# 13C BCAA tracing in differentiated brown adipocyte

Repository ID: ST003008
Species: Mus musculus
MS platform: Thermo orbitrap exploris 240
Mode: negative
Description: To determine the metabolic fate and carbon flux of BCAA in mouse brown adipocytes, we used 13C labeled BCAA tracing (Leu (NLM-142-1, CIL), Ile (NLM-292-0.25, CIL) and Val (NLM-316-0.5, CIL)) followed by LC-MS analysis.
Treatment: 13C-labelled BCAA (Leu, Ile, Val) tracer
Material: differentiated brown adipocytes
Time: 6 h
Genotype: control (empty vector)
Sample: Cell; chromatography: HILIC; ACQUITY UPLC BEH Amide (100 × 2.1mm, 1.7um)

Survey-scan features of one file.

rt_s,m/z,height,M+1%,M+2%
310,194.0458,8.9e4,-,-
311,272.0624,6.4e5,-,-
311,75.0088,3.4e5,-,-
311,247.0403,7.7e4,-,-
311,209.0668,7.1e4,-,-
311,382.0972,7.0e4,-,-
312,203.0760,2.3e5,-,-
312,245.0433,2.0e5,-,-
312,156.9909,1.8e5,-,-
312,112.0517,7.7e4,-,-
312,155.0018,7.0e5,-,-
312,179.0381,2.0e5,-,-
313,88.0404,7.9e5,-,-
313,332.0965,6.3e5,17,-
313,444.2036,4.2e5,-,-
313,203.0857,4.2e5,-,-
313,255.0836,3.9e5,-,-
313,244.0997,2.6e5,-,-
313,428.1772,2.6e5,31,-
313,382.1093,2.2e5,-,-
313,146.0822,2.1e5,-,-
313,257.0808,1.2e5,-,-
313,541.1992,1.1e5,-,-
313,109.3047,1.1e5,-,-
313,363.1406,9.1e4,-,-
313,360.1147,8.8e4,-,-
313,480.1659,8.8e4,-,-
313,136.1027,8.6e4,-,-
313,519.2053,8.5e4,-,-
313,70.2754,7.0e4,-,-
314,119.0350,8.1e5,6,-
314,203.0743,6.2e5,-,-
314,219.1008,5.7e5,-,-
314,321.0810,3.0e5,-,-
314,308.0560,2.6e5,-,-
314,372.1773,2.1e5,-,-
314,364.1235,1.9e5,-,-
314,379.1719,1.9e5,-,-
314,132.8679,1.7e5,-,-
314,201.0709,1.5e5,-,-
314,377.2000,1.1e5,-,-
314,384.0762,8.9e4,-,-
314,201.0584,8.3e4,-,-
314,152.9959,8.3e4,-,-
314,212.8347,8.1e4,-,-
314,85.9996,7.9e4,-,-
315,160.0615,6.2e5,8,-
315,294.0970,5.1e5,-,-
315,299.2285,4.4e5,-,-
315,278.1193,4.4e5,-,-
315,182.0319,3.9e5,-,-
315,162.9824,2.9e5,-,-
315,295.2043,2.2e5,-,-
315,235.1817,2.2e5,24,-
315,232.0955,2.2e5,-,-
315,228.0840,1.7e5,-,-
315,355.2124,1.7e5,-,-
315,371.1900,1.5e5,-,-
315,137.1045,1.5e5,-,-
315,234.0844,1.3e5,-,-
315,153.0669,9.7e4,-,-
315,274.1425,8.7e4,-,-
316,216.0878,6.5e5,-,-
316,242.0784,1.5e5,-,-
316,376.0996,1.4e5,-,-
316,221.0851,1.3e5,-,-
316,143.9915,1.1e5,-,-
316,318.1045,8.4e4,-,-
316,168.9893,8.1e4,-,-
316,300.1135,8.0e4,-,-
316,126.0561,7.5e4,-,-
317,197.0430,4.4e5,-,-
317,360.1218,1.2e5,-,-
317,192.9585,9.8e4,-,-
317,116.9725,9.5e4,-,-
317,209.9492,8.1e4,-,-
317,256.0596,8.1e4,-,-
317,283.0785,3.7e5,13,-
317,219.9776,1.4e5,-,-
318,92.0345,2.0e5,-,-
319,252.0386,1.5e5,-,-
320,307.1124,4.2e5,17,-
320,124.9841,3.5e5,-,-
320,279.0576,3.1e5,-,-
320,306.0766,3.0e5,-,-
320,351.1016,2.9e5,17,-
320,184.0323,2.0e5,-,-
320,354.0738,1.9e5,-,-
320,238.0834,1.4e5,14,-
320,357.0483,1.3e5,16,-
320,281.0546,1.0e5,-,-
320,254.0357,9.8e4,-,-
320,308.0480,8.7e4,-,-
320,185.0126,8.4e4,-,-
322,230.0469,3.9e5,6,-
322,233.0214,3.2e5,-,-
322,306.0332,2.8e5,11,-
322,290.0557,2.2e5,-,-
322,388.0360,1.1e5,-,-
322,319.0770,9.4e4,-,-
322,278.0007,7.8e4,-,-
322,285.0941,7.5e4,-,-
322,372.0585,7.4e4,-,-
322,371.0516,7.4e4,-,-
323,335.0670,4.2e5,13,4
323,296.0989,2.0e5,-,-
323,227.0674,1.5e5,-,-
324,182.0320,5.1e5,-,-
324,146.0459,2.1e5,-,-
324,487.2136,7.2e4,-,-
325,355.0730,6.9e5,17,-
325,667.1908,2.7e5,39,-
325,92.0345,2.4e5,-,-
325,431.0595,2.2e5,23,-
325,418.0690,1.7e5,24,-
325,437.0764,1.3e5,20,-
325,415.0819,1.2e5,30,-
325,369.0679,1.2e5,-,-
325,371.0467,7.8e4,-,-
325,247.0138,7.0e4,-,-
325,689.1741,7.0e4,43,-
326,513.0629,7.4e4,-,-
327,88.0040,1.7e5,-,-
327,211.0015,1.1e5,-,-
328,102.0197,1.7e5,-,-
329,174.9925,1.8e5,-,-
329,359.0143,8.6e4,16,13
330,235.9537,1.3e5,-,-
331,351.1016,4.3e5,14,-
331,373.0836,3.5e5,15,-
331,202.0824,2.1e5,-,-
331,229.1347,2.0e5,16,-
331,194.9059,1.8e5,-,-
331,449.0700,1.1e5,-,-
331,455.0870,9.6e4,-,-
331,436.0795,8.6e4,-,-
331,414.0975,8.0e4,-,-
331,389.0576,8.0e4,-,-
332,124.0074,4.2e5,-,-
332,381.0092,7.3e4,-,-
333,299.0064,2.9e5,12,-
333,211.0014,1.8e5,-,-
333,283.0289,1.7e5,-,-
333,223.0201,1.3e5,-,-
333,208.9850,6.0e5,-,-
333,302.0731,2.4e5,-,-
333,363.9995,1.5e5,-,-
333,218.0065,1.3e5,-,-
333,353.0066,1.3e5,-,-
333,181.9660,1.1e5,-,-
333,428.9930,9.1e4,-,-
333,498.0986,7.5e4,-,-
334,369.1205,1.0e6,15,-
334,206.0104,7.4e5,-,-
334,217.0483,5.0e5,-,-
334,125.0106,4.9e5,-,-
334,476.1167,4.1e5,-,-
334,281.9967,3.9e5,-,-
334,244.0674,3.3e5,-,-
334,368.1239,3.0e5,-,-
334,346.9896,2.7e5,-,-
334,531.1657,2.5e5,-,-
334,266.0191,1.7e5,-,-
334,219.0455,1.5e5,-,-
334,331.0128,1.2e5,-,-
335,521.0331,5.6e5,-,-
335,306.0865,5.3e5,11,-
335,396.0058,1.5e5,-,-
335,886.0862,1.2e5,-,-
335,242.0451,7.4e4,-,-
336,749.0810,1.1e6,22,25
336,874.0958,9.5e5,-,-
336,79.9573,7.5e5,-,-
336,876.0920,3.3e5,-,-
336,202.0732,3.0e5,-,-
336,278.9815,3.0e5,-,-
336,193.0354,2.0e5,-,-
336,250.0215,1.2e5,-,-
337,121.0881,9.9e5,-,-
337,146.0458,9.8e5,-,-
337,131.0350,7.3e5,-,-
337,125.0068,5.5e5,-,-
337,122.9758,3.9e5,-,-
337,137.9867,2.9e5,-,-
337,125.0045,2.5e5,-,-
337,646.0489,2.5e5,-,-
337,293.0492,2.2e5,-,-
337,771.0646,2.0e5,-,-
337,286.0604,1.9e5,-,-
337,374.0361,1.7e5,-,-
337,305.0699,1.3e5,-,-
337,896.0785,1.3e5,-,-
337,202.0870,1.2e5,-,-
337,114.9362,9.6e4,-,-
337,523.0290,9.4e4,-,-
338,286.9781,5.2e5,-,-
338,124.0108,3.2e5,-,-
338,411.9834,2.9e5,-,-
338,543.0154,1.7e5,-,-
338,179.0502,1.6e5,-,-
338,396.0182,1.5e5,-,-
338,215.0257,1.4e5,-,-
338,492.1192,1.3e5,-,-
338,74.0247,1.3e5,-,-
338,89.0222,8.9e4,-,-
339,117.0194,8.5e5,-,-
339,385.0854,7.1e5,-,-
339,364.0915,5.6e5,13,-
339,272.9999,3.2e5,-,-
339,343.0367,2.3e5,-,-
339,221.9844,1.8e5,-,-
339,427.1261,1.6e5,-,-
339,125.9003,1.1e5,-,-
339,377.0992,9.0e4,-,-
339,145.0143,8.1e4,-,-
339,296.1352,9.3e5,-,-
339,105.0193,9.2e5,-,-
339,497.2043,8.0e5,-,-
339,123.9021,4.8e5,-,-
339,300.1486,4.2e5,-,-
339,399.0959,4.1e5,-,-
339,217.0830,2.7e5,-,-
339,323.0793,2.5e5,-,-
339,260.0711,2.4e5,-,-
339,114.9363,2.1e5,-,-
339,405.1042,2.0e5,-,-
339,119.0818,2.0e5,-,-
339,203.0863,1.9e5,-,-
339,123.0927,1.9e5,-,-
339,163.0401,1.8e5,-,-
339,258.9823,1.4e5,-,-
339,405.1144,1.3e5,-,-
339,225.0154,1.2e5,-,-
339,212.8349,1.2e5,-,-
339,181.0631,1.2e5,-,-
339,293.0687,1.1e5,-,-
339,193.0255,1.1e5,-,-
339,265.0443,1.1e5,-,-
339,210.9998,1.1e5,-,-
339,199.9694,1.0e5,-,-
339,217.0763,1.0e5,-,-
339,323.0662,8.0e4,-,-
339,171.1026,7.9e4,-,-
340,75.0362,1.1e6,-,-
340,155.0018,7.6e5,-,-
340,73.0295,7.0e5,8,-
340,316.1304,5.9e5,-,-
340,315.0935,5.3e5,10,-
340,376.1245,5.1e5,15,-
340,203.0914,5.1e5,-,-
340,279.0778,3.5e5,-,-
340,285.0828,3.3e5,-,-
340,338.0561,3.1e5,20,-
340,442.1328,3.0e5,-,-
340,278.0437,2.9e5,-,-
340,376.1508,2.5e5,-,-
340,375.1405,2.1e5,-,-
340,263.1001,1.9e5,-,-
340,437.1235,1.9e5,-,-
340,215.0410,1.5e5,-,-
340,122.0855,1.4e5,-,-
340,125.8991,1.3e5,-,-
340,242.0591,1.2e5,-,-
340,195.0775,1.1e5,-,-
340,458.1068,1.1e5,-,-
340,421.0780,1.0e5,-,-
340,238.0253,1.0e5,-,-
340,322.0782,1.0e5,-,-
340,367.0886,9.0e4,-,-
340,382.1113,8.7e4,-,-
340,316.1709,8.6e4,-,-
340,122.0337,8.5e4,-,-
341,344.0721,2.5e5,-,-
341,300.0930,2.0e5,-,-
341,211.0394,1.8e5,-,-
341,171.0775,1.5e5,-,-
341,420.0588,1.5e5,-,-
341,242.0599,1.2e5,-,-
341,321.1305,1.0e5,-,-
341,284.0518,9.4e4,-,-
341,442.1208,9.4e4,-,-
341,288.0137,8.6e4,-,-
341,404.0809,7.1e4,-,-
342,119.0261,6.3e5,-,-
342,193.0717,2.4e5,-,-
342,463.0931,1.6e5,-,-
342,303.1099,1.4e5,-,-
342,210.0383,8.6e4,-,-
343,328.1074,3.7e5,26,-
343,483.1732,3.7e5,19,-
343,259.1201,3.1e5,17,-
343,373.1347,2.8e5,-,-
343,244.0559,2.6e5,-,-
343,214.0292,1.6e5,-,-
343,191.0197,1.5e5,-,-
343,403.0830,1.1e5,-,-
343,126.0561,8.9e4,-,-
343,419.0476,7.4e4,-,-
343,277.0331,7.2e4,-,-
343,276.0660,7.0e4,-,-
343,271.0225,7.0e4,-,-
344,469.1246,6.2e5,15,13
344,116.9286,2.9e5,-,-
344,371.0637,2.1e5,-,-
344,180.0778,1.9e5,-,-
344,153.0669,1.5e5,-,-
344,279.0894,1.5e5,-,-
344,311.0434,9.9e4,-,-
344,493.1829,8.1e4,-,-
344,328.0528,8.0e4,-,-
344,239.0855,7.9e4,-,-
345,546.1725,6.0e5,-,-
345,321.0804,6.0e5,-,-
345,299.0063,6.0e5,8,-
345,102.0196,5.5e5,-,-
345,85.0295,5.4e5,-,-
345,156.9908,5.1e5,-,-
345,269.0879,4.6e5,14,-
345,333.1306,4.5e5,20,-
345,155.0115,4.5e5,-,-
345,95.0138,3.3e5,-,-
345,337.0545,3.1e5,-,-
345,268.0675,1.8e5,-,-
345,205.0525,1.8e5,-,-
345,153.0169,1.8e5,-,-
345,203.0742,1.5e5,-,-
345,99.0085,1.3e5,-,-
345,201.0382,1.2e5,-,-
345,328.0709,1.2e5,-,-
345,260.9802,1.1e5,-,-
345,246.0496,1.1e5,-,-
345,400.1280,1.1e5,-,-
345,320.9972,1.1e5,-,-
345,335.0751,1.1e5,-,-
345,370.0810,1.1e5,-,-
345,184.0284,9.7e4,-,-
345,226.1197,9.6e4,-,-
345,277.0242,9.4e4,-,-
345,336.0240,8.7e4,-,-
345,133.0143,8.0e4,-,-
345,242.0783,7.9e4,-,-
345,203.0869,7.8e4,-,-
345,344.1347,7.7e4,-,-
345,425.0524,7.5e4,-,-
345,163.0248,7.3e4,-,-
345,72.9931,9.9e5,-,-
345,225.0617,6.4e5,-,-
345,221.0667,4.8e5,10,-
345,481.1199,4.7e5,24,-
345,245.0779,4.6e5,14,-
345,321.0680,3.9e5,18,-
345,125.0244,3.8e5,-,-
345,271.0672,3.3e5,14,-
345,222.0620,3.1e5,-,-
345,261.0592,3.0e5,-,-
345,177.0405,2.6e5,-,-
345,470.1087,2.5e5,-,-
345,196.0016,2.3e5,-,-
345,225.0518,2.3e5,-,-
345,202.0727,2.3e5,-,-
345,305.0232,2.1e5,-,-
345,83.0138,2.1e5,-,-
345,298.1145,2.1e5,-,-
345,172.0697,1.7e5,-,-
345,115.0401,1.4e5,-,-
345,173.0567,1.4e5,-,-
345,290.0454,1.4e5,-,-
345,180.0336,1.4e5,-,-
345,403.0706,1.3e5,-,-
345,207.0510,1.3e5,-,-
345,261.0468,1.2e5,-,-
345,99.0452,9.3e4,-,-
345,129.0194,9.1e4,-,-
345,118.0510,9.1e4,-,-
345,314.9803,8.2e4,-,-
345,449.1079,8.1e4,-,-
345,401.0752,8.0e4,-,-
345,425.1408,7.5e4,-,-
345,171.0274,7.5e4,-,-
345,340.0701,7.5e4,-,-
345,343.0617,7.3e4,-,-
345,343.0495,7.0e4,-,-
345,202.9874,7.0e4,-,-
346,223.0200,4.9e5,12,-
346,283.0294,3.2e5,-,-
346,337.0454,2.3e5,-,-
346,381.0090,1.9e5,-,-
346,179.0624,1.9e5,-,-
346,165.0404,1.8e5,-,-
346,277.0510,9.4e4,-,-
346,132.0302,9.2e4,-,-
346,419.0572,9.2e4,-,-
346,365.0891,9.0e4,-,-
346,266.9616,8.6e4,-,-
346,91.0036,8.2e4,-,-
346,263.0125,7.8e4,-,-
346,97.0295,7.8e4,-,-
346,127.0013,7.0e4,-,-
347,342.0825,4.3e5,17,-
347,275.0541,3.0e5,-,-
